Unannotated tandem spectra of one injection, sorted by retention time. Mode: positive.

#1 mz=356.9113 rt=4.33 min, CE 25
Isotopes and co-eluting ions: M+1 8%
Ion m/z	relative abundance
311.2975	14
292.9615	5
288.9237	34
287.0098	6
285.0143	5
220.9356	100
139.8927	5
121.1015	5
110.9295	6
95.0874	6
90.9777	46
87.0253	6

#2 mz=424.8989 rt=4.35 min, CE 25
Ion m/z	relative abundance
384.2203	13
356.8495	9
323.3362	7
288.9235	63
244.9057	6
239.1494	12
220.9356	100
172.0397	6
168.0482	7
164.9215	7
133.0866	7
118.0028	6
96.9379	6
90.9777	52
89.0607	7

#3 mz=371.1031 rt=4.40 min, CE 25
Ion m/z	relative abundance
355.0716	81
285.0105	100
232.8997	9
220.9356	15
199.9763	10
129.0554	17
104.0498	11
91.0581	51
90.9777	34

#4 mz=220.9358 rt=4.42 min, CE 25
Ion m/z	relative abundance
90.9776	100

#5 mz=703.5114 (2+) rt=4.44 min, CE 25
Ion m/z	relative abundance
738.3358	14
604.9933	13
372.1009	14
356.0727	12
261.9230	13
229.7030	16
196.6408	12
189.9872	11
184.0748	33
177.1135	52
162.9583	12
156.2124	12
133.0865	96
131.0715	17
128.3728	10
110.9385	12
89.0607	100
87.0445	12
85.1265	12
85.1024	17
82.0333	12
78.6717	12

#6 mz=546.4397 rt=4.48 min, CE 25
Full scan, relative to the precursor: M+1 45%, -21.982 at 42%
Ion m/z	relative abundance
546.4390	100
511.3975	2
487.2823	10
483.3720	3
404.4857	1
341.3105	2
341.2675	2
273.1347	4
256.2643	39
227.1286	3
184.0735	7
170.8885	2
140.8300	2
115.9714	2
104.1079	7

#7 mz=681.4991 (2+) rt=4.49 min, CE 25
Ion m/z	relative abundance
1052.0774	10
930.0641	9
650.2375	8
552.3189	8
549.3672	10
301.5524	9
283.1745	9
234.7101	9
229.1649	15
199.1260	12
181.0503	8
177.1133	34
168.0418	9
133.0865	77
89.0605	100
87.0451	16
85.1023	13
81.4082	8
80.9575	7

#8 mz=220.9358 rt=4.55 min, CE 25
Ion m/z	relative abundance
90.9776	100

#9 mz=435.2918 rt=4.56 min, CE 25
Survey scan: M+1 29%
Ion m/z	relative abundance
435.2929	9
412.2765	3
408.3159	3
407.2994	3
394.3243	3
394.2644	100
389.2841	3
384.2799	4
366.2694	46
348.2582	9
341.7692	2
288.9244	3
220.9353	11
211.7782	2
90.9777	11
80.9491	2

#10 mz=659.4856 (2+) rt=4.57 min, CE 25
Ion m/z	relative abundance
850.5608	10
806.8868	8
803.8950	11
633.9211	9
526.3712	8
301.5376	11
268.7419	8
221.1382	15
199.1266	9
177.1134	33
158.6456	7
133.0866	67
131.0709	8
122.6512	8
117.0918	12
97.1024	10
89.0607	100
87.0449	10
85.1020	12

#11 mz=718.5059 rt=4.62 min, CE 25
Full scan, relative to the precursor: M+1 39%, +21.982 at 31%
Ion m/z	relative abundance
718.5047	15
184.0742	100
86.0973	3

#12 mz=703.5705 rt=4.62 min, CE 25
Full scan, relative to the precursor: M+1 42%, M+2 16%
Ion m/z	relative abundance
499.1618	2
454.3268	3
435.2913	5
412.2751	3
394.3239	3
394.2645	100
366.2689	22
355.0706	3
348.2582	7
234.7382	2
184.0747	3
133.0870	3
89.0607	4

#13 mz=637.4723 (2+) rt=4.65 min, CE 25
Ion m/z	relative abundance
1065.3091	12
1017.3911	14
530.8283	11
498.4352	11
272.1747	11
221.1392	17
221.0084	10
220.9346	12
177.1134	53
172.5773	10
151.4211	10
138.1211	10
133.0866	88
117.0912	15
102.0687	13
90.9775	16
89.0606	100
87.6524	10
87.0453	10
85.1018	11
78.6681	13

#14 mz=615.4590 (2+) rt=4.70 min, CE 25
Ion m/z	relative abundance
777.0760	13
564.0653	13
496.7796	11
481.7578	12
231.4718	13
221.1386	21
199.1247	11
183.1690	10
177.1132	40
144.8980	15
133.0867	81
98.9497	10
89.0606	100
87.0451	15
85.1024	12
79.1233	11
78.6691	14

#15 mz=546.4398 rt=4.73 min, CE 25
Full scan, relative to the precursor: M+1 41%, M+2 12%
Ion m/z	relative abundance
546.4388	100
511.3875	1
487.2824	13
483.3731	1
401.4911	1
341.3087	1
341.2697	2
283.1704	1
273.1348	1
256.2646	37
227.1297	2
198.2129	1
189.1120	1
184.0741	5
168.0523	1
104.1078	11
90.9775	2

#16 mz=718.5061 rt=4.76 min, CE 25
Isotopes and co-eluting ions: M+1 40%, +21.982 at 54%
Ion m/z	relative abundance
718.5073	13
226.9800	3
184.0742	100
86.0974	4

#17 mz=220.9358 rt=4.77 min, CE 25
Ion m/z	relative abundance
90.9776	100

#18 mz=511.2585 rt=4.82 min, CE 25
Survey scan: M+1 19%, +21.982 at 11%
Ion m/z	relative abundance
511.2529	7
469.1805	10
465.2510	100
455.2220	6
419.2465	8
409.2261	16
391.2148	32
381.2980	14
370.3436	11
316.9306	6
238.7297	5
198.9896	26
163.8827	5
142.9396	8
142.8991	5
142.0267	6
110.9388	5
97.0271	7
82.0266	5

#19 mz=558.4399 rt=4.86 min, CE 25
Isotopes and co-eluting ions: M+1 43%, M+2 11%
Ion m/z	relative abundance
558.4390	100
540.4272	1
256.2646	35

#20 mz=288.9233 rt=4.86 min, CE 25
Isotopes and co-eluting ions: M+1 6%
Ion m/z	relative abundance
288.9257	2
220.9356	52
90.9776	100

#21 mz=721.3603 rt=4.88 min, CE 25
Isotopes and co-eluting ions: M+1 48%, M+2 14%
Ion m/z	relative abundance
721.3596	100
403.9033	1
184.0729	2

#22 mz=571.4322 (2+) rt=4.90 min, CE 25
Ion m/z	relative abundance
670.0541	10
554.7247	9
542.8713	9
521.1927	11
503.1753	16
413.4648	9
325.2637	9
301.5531	17
288.9243	10
227.2534	15
221.1389	24
220.9378	10
190.4056	11
177.1129	40
133.0866	90
117.8241	9
110.9363	9
98.2671	9
91.6536	8
90.7042	9
89.0607	100
87.0450	15

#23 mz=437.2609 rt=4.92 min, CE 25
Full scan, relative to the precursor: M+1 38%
Ion m/z	relative abundance
437.2597	18
378.2072	16
355.1948	100
337.1839	72
336.1757	39
328.8946	13
233.0915	13
220.9355	16
188.9431	13
164.9218	25
149.0244	23
112.1427	13
90.9774	15
81.0718	14

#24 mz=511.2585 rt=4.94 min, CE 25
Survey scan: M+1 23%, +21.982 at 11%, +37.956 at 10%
Ion m/z	relative abundance
469.1734	10
465.2540	100
409.2278	14
391.2159	37
381.2989	19
370.3494	9
310.1090	9
198.9906	23
168.0352	9
142.0266	19
136.1644	8
110.9271	10
107.0886	8

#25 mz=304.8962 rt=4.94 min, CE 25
Ion m/z	relative abundance
287.1651	6
259.1698	7
229.9910	6
107.0730	5
106.9515	6
90.9776	100
78.9246	6

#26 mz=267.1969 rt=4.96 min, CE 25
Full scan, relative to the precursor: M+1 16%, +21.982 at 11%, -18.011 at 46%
Ion m/z	relative abundance
267.1959	100
249.1860	87
239.2014	21
231.1755	12
231.1390	9
226.9585	23
221.1912	12
220.9077	18
203.1806	13
169.0869	8
165.1287	9
165.0925	10
161.1328	7
151.1127	12
151.0760	10
149.1332	9
147.1182	11
137.0971	16
137.0602	11
133.1025	13
125.0971	9
123.1176	15
123.0813	13
121.1023	18
119.0864	17
113.0968	14
109.1023	20
109.0656	11
107.0862	9
99.0815	9
97.0658	11
95.0866	22
93.0709	7
85.1024	8
83.0864	9
81.0711	19

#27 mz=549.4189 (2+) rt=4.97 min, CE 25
Ion m/z	relative abundance
476.1774	28
415.1808	11
406.2499	13
399.5127	14
302.0586	11
258.6291	12
229.4184	13
221.1391	30
199.1248	17
177.1134	51
155.0993	15
133.0864	98
102.0681	11
100.3269	9
99.1179	9
97.1022	17
90.9775	20
89.0606	100
85.1023	12
82.3635	10
80.0552	10

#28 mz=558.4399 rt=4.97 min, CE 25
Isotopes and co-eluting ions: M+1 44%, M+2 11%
Ion m/z	relative abundance
558.4391	100
256.2645	38

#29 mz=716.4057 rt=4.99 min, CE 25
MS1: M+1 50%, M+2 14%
Ion m/z	relative abundance
699.3705	7
643.4373	13
613.2681	6
500.2935	5
303.1810	14
226.9042	11
184.0746	5
133.0657	11
119.0864	100

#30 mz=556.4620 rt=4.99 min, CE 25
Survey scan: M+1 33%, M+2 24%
Ion m/z	relative abundance
531.9218	32
515.1694	34
447.8017	29
400.3967	32
348.9763	27
220.9341	34
133.0866	100
131.9631	28
90.9772	54
89.0607	87

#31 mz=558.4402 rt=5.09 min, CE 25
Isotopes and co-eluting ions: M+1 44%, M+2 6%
Ion m/z	relative abundance
558.4398	100
256.2646	36
199.1517	1
137.8654	1

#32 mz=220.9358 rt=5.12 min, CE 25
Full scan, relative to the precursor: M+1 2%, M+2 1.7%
Ion m/z	relative abundance
90.9776	100

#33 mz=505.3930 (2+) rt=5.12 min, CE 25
Ion m/z	relative abundance
924.0412	13
547.3360	17
470.3568	20
439.9955	12
341.3431	12
314.2813	14
301.5585	12
293.9921	12
288.9250	19
270.1837	13
229.4817	21
221.1379	18
199.1258	15
194.0887	12
177.1131	45
133.0869	89
126.2146	12
112.6269	11
90.9781	19
89.0608	100
87.0453	15

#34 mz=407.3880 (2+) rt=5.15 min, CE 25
Ion m/z	relative abundance
407.3876	100
317.6238	1
301.5483	6
268.4522	1
261.4217	1
183.1572	1
137.5833	2
124.8071	1
121.2376	1
117.2389	1
101.8430	2
85.2196	1

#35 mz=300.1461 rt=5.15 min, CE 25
Ion m/z	relative abundance
300.1457	100
283.2468	3
283.1784	3
271.3078	2
265.2146	2
265.1808	3
234.9618	4
216.9513	2
178.8599	2
173.0818	2
169.9856	3
133.0868	2
95.0867	3
89.0605	3
83.0868	3
75.0342	2

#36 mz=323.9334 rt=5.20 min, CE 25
Ion m/z	relative abundance
233.0838	98
151.1436	94
132.5229	100

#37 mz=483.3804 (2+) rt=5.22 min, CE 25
Ion m/z	relative abundance
670.3348	13
342.3128	21
340.2119	14
335.6351	11
330.4286	12
325.1739	11
301.5451	15
288.9232	21
283.1764	18
278.8948	16
227.1285	20
189.1139	44
177.1133	46
171.1029	11
154.7736	11
133.0866	95
125.0970	38
102.0688	12
97.1020	20
89.0607	100
85.1025	18

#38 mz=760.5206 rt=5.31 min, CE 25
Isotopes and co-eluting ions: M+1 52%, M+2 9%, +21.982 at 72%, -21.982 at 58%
Ion m/z	relative abundance
760.5252	4
586.3147	3
546.1473	3
520.2740	28
505.1171	3
502.2618	53
484.2504	10
431.0919	3
417.0373	3
414.3680	3
395.2559	10
361.0258	5
360.0335	3
359.0282	3
355.0725	5
301.0604	9
300.0635	4
299.0619	13
269.8158	3
228.7760	3
228.7532	3
184.0743	31
181.0016	2
180.0633	3
167.0564	4
148.0045	100
141.1825	3
133.0856	3
83.9337	3

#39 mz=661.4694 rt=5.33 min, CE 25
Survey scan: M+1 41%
Ion m/z	relative abundance
661.4684	100
489.3604	14
467.3758	5
405.2274	9
90.9777	2

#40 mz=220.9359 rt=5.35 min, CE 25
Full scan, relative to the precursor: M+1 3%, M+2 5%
Ion m/z	relative abundance
161.0972	2
90.9776	100

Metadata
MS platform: Thermo Q Exactive Plus Orbitrap
Sample: method: positive mode, reversed phase C18; run type: pooled QC; material: Liver; chromatography: Reversed phase; ACQUITY UPLC CSH C18 (100 x 2.1mm,1.7um)
Data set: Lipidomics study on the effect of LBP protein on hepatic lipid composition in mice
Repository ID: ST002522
